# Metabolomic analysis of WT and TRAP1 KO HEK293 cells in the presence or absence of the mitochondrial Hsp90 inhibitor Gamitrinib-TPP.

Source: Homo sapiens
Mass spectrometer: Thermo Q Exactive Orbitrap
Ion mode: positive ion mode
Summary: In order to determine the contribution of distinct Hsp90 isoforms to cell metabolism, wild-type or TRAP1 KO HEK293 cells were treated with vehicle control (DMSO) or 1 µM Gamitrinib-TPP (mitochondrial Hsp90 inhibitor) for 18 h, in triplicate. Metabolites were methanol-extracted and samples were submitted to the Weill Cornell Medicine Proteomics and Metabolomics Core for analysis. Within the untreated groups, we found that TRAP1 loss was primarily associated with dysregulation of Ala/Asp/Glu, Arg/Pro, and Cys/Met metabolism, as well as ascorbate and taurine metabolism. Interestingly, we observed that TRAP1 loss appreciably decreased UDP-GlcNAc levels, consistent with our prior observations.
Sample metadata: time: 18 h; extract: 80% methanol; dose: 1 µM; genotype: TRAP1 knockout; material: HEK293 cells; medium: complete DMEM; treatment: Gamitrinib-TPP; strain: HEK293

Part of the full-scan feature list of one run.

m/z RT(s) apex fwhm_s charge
561.950 952 1.5e4 18 -
563.978 954 5.4e4 24 -
586.994 954 1.6e4 24 -
487.213 954 1.5e4 26 -
261.121 957 2.7e4 87 -
246.181 958 2.5e4 32 -
272.020 968 3.6e4 26 -
625.006 969 4.4e4 16 -
598.068 970 1.7e5 16 1
603.024 970 7.9e4 16 1
422.036 970 4.4e4 16 -
113.046 970 2.2e4 75 -
581.041 970 1.7e4 12 -
405.009 972 5.1e4 16 -
147.107 976 4.2e4 7 -
294.002 979 2.5e4 22 -
327.008 981 3.8e4 392 -
111.092 981 2.5e4 440 -
147.104 981 2.3e4 28 -
311.035 983 7.2e4 32 -
147.118 983 6.6e4 22 -
425.015 983 3.7e4 30 -
147.121 983 3.2e4 24 -
207.051 983 2.4e4 29 -
130.081 983 2.3e4 16 -
409.013 983 2.2e4 30 -
481.017 983 2.1e4 36 -
130.090 983 1.7e4 28 -
147.125 983 1.5e4 17 -
278.910 983 1.4e4 36 -
289.053 985 1.1e5 28 -
387.030 985 4.7e4 30 -
273.080 985 3.2e4 32 -
170.098 985 2.6e4 26 -
155.082 985 2.5e4 230 -
293.218 985 1.6e4 17 -
358.200 986 3.0e4 22 -
99.092 986 2.8e4 28 -
389.013 986 2.1e4 28 -
129.102 987 2.0e5 28 1
148.110 987 1.1e5 24 -
267.071 987 5.1e4 29 -
431.012 987 2.8e4 26 -
483.005 987 2.0e4 29 -
118.123 987 1.7e4 357 -
327.080 989 3.6e4 30 -
359.164 989 3.5e4 20 -
446.997 989 2.7e4 26 -
117.102 989 2.1e4 394 -
153.066 989 2.0e4 76 -
430.995 989 1.7e4 24 -
185.069 989 1.5e4 25 -
365.036 989 1.5e4 24 -
333.017 989 1.5e4 28 -
146.165 990 1.4e5 169 -
367.031 990 2.9e4 30 -
84.081 991 2.1e5 36 -
102.091 991 8.9e4 190 -
345.049 993 3.4e4 28 -
363.047 993 2.7e4 28 -
130.082 993 2.4e4 22 -
231.069 994 3.3e4 33 -
147.169 994 1.7e4 50 -
158.165 997 8.8e4 226 -
172.170 998 4.5e4 438 -
140.071 999 1.5e4 276 -
114.096 1001 1.5e4 26 -
175.111 1008 1.2e5 10 -
180.904 1008 5.8e4 243 -
113.071 1011 3.4e4 432 -
128.082 1012 2.1e4 65 -
146.118 1014 1.5e4 385 -
146.093 1014 1.4e4 152 -
175.111 1015 2.0e5 25 -
175.128 1015 1.7e5 6 -
175.105 1015 3.8e4 21 -
418.862 1015 1.7e4 138 -
175.131 1016 6.2e4 16 -
75.055 1016 3.1e4 444 -
168.123 1016 2.8e4 432 -
129.054 1016 1.8e4 230 -
415.036 1016 1.6e4 21 -
167.107 1016 1.5e4 262 -
356.858 1016 1.4e4 63 -
337.934 1016 1.4e4 26 -
295.078 1018 8.9e4 25 -
173.104 1018 2.9e4 23 -
213.075 1018 2.4e4 23 -
373.055 1018 1.9e4 18 -
150.128 1018 1.5e4 274 -
158.093 1019 2.2e5 27 -
219.083 1019 1.4e5 23 1
317.060 1019 6.9e4 22 -
179.090 1019 2.6e4 27 -
157.097 1019 2.2e4 389 -
259.075 1019 2.0e4 17 -
253.096 1019 1.9e4 25 -
149.023 1019 1.6e4 309 -
456.858 1020 2.9e4 136 -
157.109 1020 1.8e4 34 -
391.053 1020 1.5e4 10 -
175.113 1021 1.3e5 23 -
70.065 1021 5.3e4 25 -
355.086 1021 2.7e4 22 -
339.041 1021 2.4e4 22 -
235.057 1021 1.9e4 25 -
175.137 1021 1.8e4 30 -
177.123 1023 9.4e4 29 -
395.037 1023 1.8e4 22 -
159.096 1023 1.6e4 23 -
70.065 1024 4.2e4 26 -
153.102 1024 2.0e4 389 -
164.143 1024 1.9e4 381 -
169.086 1024 1.5e4 48 -
175.096 1024 1.5e4 31 -
220.925 1025 1.9e5 241 -
127.098 1025 7.9e4 29 -
242.907 1025 5.0e4 146 -
136.089 1025 2.9e4 389 -
184.133 1025 1.5e4 263 -
131.101 1027 1.8e4 30 -
103.087 1028 1.6e5 357 -
112.087 1028 4.0e4 43 -
116.118 1028 3.0e4 395 -
180.102 1028 2.5e4 313 -
130.123 1028 2.2e4 391 -
129.114 1028 1.9e4 30 -
174.088 1028 1.9e4 93 -
171.101 1028 1.8e4 384 -
124.938 1029 2.1e4 193 -
186.912 1029 1.9e4 153 -
108.057 1032 1.5e4 179 -
116.143 1033 1.5e4 272 -
115.050 1035 1.5e4 228 -
172.153 1038 2.1e4 386 -
127.087 1040 4.6e4 480 -
151.087 1041 3.0e4 432 -
382.015 1042 3.1e4 18 -
464.004 1044 1.6e4 14 -
388.023 1045 8.5e4 16 1
687.111 1045 2.6e4 10 -
212.055 1045 2.3e4 13 -
187.180 1045 1.8e4 387 -
189.135 1046 2.0e5 25 1
360.033 1046 1.6e5 16 1
304.066 1046 9.8e4 16 1
464.018 1046 8.7e4 16 -
665.128 1046 5.1e4 12 1
339.103 1046 3.6e4 13 -
276.071 1046 3.4e4 14 -
486.001 1046 3.3e4 17 -
194.045 1046 3.2e4 14 -
410.005 1046 2.4e4 18 -
286.056 1046 2.3e4 16 -
555.147 1046 1.7e4 12 -
581.975 1046 1.6e4 16 -
406.056 1046 1.5e4 12 -
541.996 1048 2.4e4 17 -
258.061 1048 1.9e4 13 -
549.981 1049 2.3e4 18 -
127.112 1050 2.0e4 429 -
108.057 1052 1.5e4 91 -
143.118 1054 1.5e4 281 -
392.288 1058 3.1e4 387 -
114.096 1058 1.5e4 22 -
142.086 1059 3.2e4 391 -
121.086 1059 2.1e4 216 -
143.107 1061 1.5e4 380 -
107.070 1062 1.8e4 370 -
337.934 1062 1.7e4 98 -
115.075 1063 1.6e4 385 -
148.097 1063 1.6e4 108 -
377.926 1069 2.2e4 143 -
261.952 1071 5.1e4 136 -
298.903 1071 4.1e4 147 -
114.087 1071 1.5e4 111 -
320.885 1073 2.1e4 138 -
367.911 1073 1.7e4 92 -
236.899 1074 3.3e4 230 -
324.899 1074 2.5e4 145 -
287.948 1074 2.4e4 94 -
246.922 1075 4.6e4 226 -
302.917 1078 1.5e4 58 -
245.926 1078 1.5e4 94 -
308.091 1081 2.0e5 102 -
261.121 1081 3.9e4 96 -
320.218 1081 3.4e4 53 -
109.076 1081 2.3e4 309 -
432.888 1085 5.1e4 137 -
331.944 1086 2.9e4 134 -
133.086 1086 2.1e4 386 -
331.002 1087 1.4e4 130 -
402.876 1089 2.4e4 136 -
430.899 1089 1.6e4 70 -
126.066 1090 3.2e4 434 -
309.095 1090 2.1e4 107 -
236.113 1094 5.9e4 405 -
278.903 1094 4.1e4 95 -
274.994 1094 2.2e4 107 -
346.881 1095 2.5e4 90 -
338.884 1098 2.1e4 90 -
380.894 1098 2.0e4 141 -
311.945 1099 2.5e4 107 -
427.932 1100 2.4e4 136 -
250.051 1100 1.6e4 94 -
428.037 1100 1.6e4 17 -
480.853 1100 1.4e4 83 -
234.077 1102 8.7e4 242 -
414.877 1102 2.9e4 106 -
334.961 1102 1.7e4 92 -
405.200 1102 1.5e4 95 -
281.968 1104 2.2e4 86 -
335.945 1104 2.2e4 94 -
159.065 1104 2.0e4 392 -
355.945 1104 2.0e4 136 -
304.899 1104 1.9e4 92 -
424.858 1106 3.4e4 89 -
313.934 1106 1.8e4 136 -
297.961 1106 1.5e4 87 -
275.258 1106 1.4e4 301 -
274.201 1107 1.4e4 110 -
370.982 1108 3.3e4 111 -
321.914 1110 3.4e4 116 -
198.001 1111 5.8e4 155 -
393.298 1111 4.7e4 245 -
368.906 1111 1.7e4 116 -
323.910 1115 2.1e4 94 -
239.027 1116 2.3e4 112 -
88.112 1119 1.8e5 445 -
90.091 1119 7.7e4 434 -
447.925 1120 1.9e4 91 -
468.854 1123 2.1e4 85 -
110.060 1124 3.5e4 389 -
78.956 1124 2.0e4 182 -
351.937 1126 9.9e4 89 -
352.972 1126 3.6e4 96 -
394.932 1126 2.3e4 78 -
558.844 1126 1.5e4 83 -
152.128 1127 1.9e4 194 -
276.962 1128 2.3e4 91 -
244.933 1128 2.2e4 87 -
380.851 1128 1.5e4 75 -
204.045 1130 6.8e4 141 -
375.938 1130 6.4e4 98 1
146.019 1130 3.5e4 154 -
536.862 1130 2.9e4 74 -
390.348 1130 2.0e4 391 -
224.951 1130 1.6e4 146 -
185.050 1130 1.5e4 94 -
199.169 1130 1.4e4 201 -
222.005 1131 3.0e4 141 -
164.107 1131 2.0e4 384 -
144.928 1132 9.4e4 140 -
258.022 1132 4.0e4 119 -
246.933 1132 2.8e4 95 -
247.004 1132 2.1e4 83 -
106.972 1132 1.9e4 147 -
202.144 1132 1.5e4 370 -
216.012 1133 3.9e4 128 -
532.847 1133 2.2e4 92 -
389.977 1133 2.1e4 85 -
153.066 1133 1.7e4 137 -
452.881 1135 1.4e5 87 -
104.992 1135 9.5e4 219 -
264.011 1135 5.9e4 146 -
299.978 1135 1.9e4 95 -
234.918 1135 1.7e4 83 -
193.095 1135 1.5e4 8 -
404.913 1135 1.5e4 83 -
203.061 1136 1.0e5 129 -
400.888 1136 4.4e4 90 -
228.064 1136 2.7e4 104 -
164.136 1136 2.6e4 428 -
206.028 1136 1.9e4 141 -
352.937 1136 1.8e4 86 -
197.017 1136 1.5e4 90 -
184.920 1136 1.5e4 82 -
346.982 1137 7.3e4 94 -
222.001 1137 6.6e4 172 -
298.944 1137 5.9e4 124 -
245.071 1137 3.4e4 96 -
476.852 1137 3.1e4 83 -
418.893 1137 2.3e4 86 -
652.843 1137 2.1e4 75 -
102.055 1184 3.3e4 6 -
104.992 1184 2.8e4 6 -
124.087 1185 1.4e5 6 -
114.073 1185 2.7e4 11 -
98.071 1185 2.3e4 11 -
146.165 1191 2.4e4 8 1
147.076 1191 2.3e4 8 -
247.094 1192 5.3e4 30 1
158.013 1192 3.3e4 10 -
142.035 1192 2.0e4 7 1
71.086 1195 2.7e4 4 -
199.039 1195 1.8e4 21 -
85.076 1196 1.0e5 14 -
83.060 1196 8.1e4 7 -
81.045 1196 7.6e4 8 -
104.034 1196 7.4e4 7 -
87.092 1196 5.4e4 6 -
140.082 1201 1.9e4 8 -
98.071 1202 2.3e5 14 -
83.060 1202 9.9e4 5 -
168.050 1202 7.6e4 47 -
151.024 1203 7.5e4 48 -
104.034 1205 1.1e5 32 -
173.006 1205 6.1e4 56 -
157.022 1205 2.2e4 29 -
172.022 1205 1.8e4 34 -
196.082 1205 1.8e4 34 -
140.032 1210 6.1e4 34 -
149.056 1210 3.6e4 29 -
160.072 1210 3.0e4 38 -
175.071 1210 2.9e4 41 -
150.040 1210 2.6e4 36 -
156.027 1210 2.6e4 30 -
155.043 1210 1.8e4 32 -
141.027 1212 2.0e4 25 -
85.084 1212 1.7e4 37 -
297.082 1216 1.4e5 51 -
99.079 1216 4.8e4 14 -
299.062 1216 2.3e4 39 -
186.087 1216 2.2e4 25 -
299.079 1216 2.1e4 37 -
224.063 1216 1.9e4 45 -
198.087 1216 1.7e4 48 -
157.072 1216 1.7e4 41 -
188.067 1216 1.6e4 37 -
165.077 1216 1.6e4 43 -
145.097 1217 1.9e5 49 -
81.045 1217 1.9e5 43 1
101.096 1217 1.8e5 36 1
223.064 1217 1.4e5 49 -
133.061 1217 1.3e5 48 -
87.092 1217 1.2e5 38 -
87.081 1217 9.6e4 28 -
123.079 1217 8.0e4 19 1
98.096 1217 7.2e4 34 -
71.086 1217 6.9e4 26 -
90.073 1217 6.3e4 26 -
126.016 1217 4.8e4 32 -
100.063 1217 4.8e4 23 -
112.112 1217 3.2e4 41 -
107.060 1217 2.6e4 34 -
73.047 1217 1.8e4 45 -
118.050 1218 1.4e5 49 -
172.072 1218 4.3e4 34 -
91.050 1218 4.2e4 41 -
183.088 1218 2.1e4 26 -
146.056 1218 1.8e4 28 -
163.071 1218 1.8e4 36 -
169.072 1218 1.7e4 34 -
102.066 1220 4.3e4 41 -
144.077 1220 3.7e4 25 -
161.056 1220 2.1e4 25 -
139.061 1220 1.6e4 48 -
119.045 1220 1.5e4 32 -
149.082 1221 8.4e4 41 -
196.119 1221 3.5e4 41 -
111.079 1223 2.0e4 38 -
135.079 1224 3.2e4 43 -
179.093 1225 1.5e5 41 1
178.109 1225 1.2e5 44 1
137.082 1225 1.1e5 44 -
161.082 1225 1.0e5 43 -
128.118 1225 9.4e4 26 -
124.051 1225 6.9e4 41 -
152.082 1225 3.8e4 34 -
161.092 1225 3.6e4 45 -
298.082 1225 2.7e4 45 -
158.056 1225 2.5e4 30 -
171.088 1225 2.3e4 25 -
118.061 1225 2.1e4 27 -
94.053 1225 2.1e4 34 -
197.104 1225 1.9e4 44 -
146.092 1225 1.5e4 47 -
184.108 1225 1.5e4 48 -
153.077 1227 4.7e4 41 -
139.050 1227 2.7e4 33 -
177.087 1236 4.3e4 44 -
166.109 1236 3.3e4 41 -
100.087 1236 1.8e4 45 -
202.109 1238 4.0e4 41 -
97.064 1238 2.3e4 41 -
86.084 1238 2.1e4 45 -
195.135 1238 1.9e4 34 -
309.129 1239 1.6e4 45 -
126.103 1245 1.5e5 36 -
128.118 1245 1.0e5 14 -
142.098 1245 4.9e4 40 -
144.113 1245 2.2e4 43 -
167.129 1245 1.9e4 18 -
163.098 1245 1.6e4 38 -
176.106 1246 2.5e4 41 -
173.985 1251 1.6e4 29 -
223.039 1257 1.8e4 45 -
314.983 1257 1.6e4 44 -
241.227 1258 2.3e4 33 -
156.102 1258 2.2e4 36 -
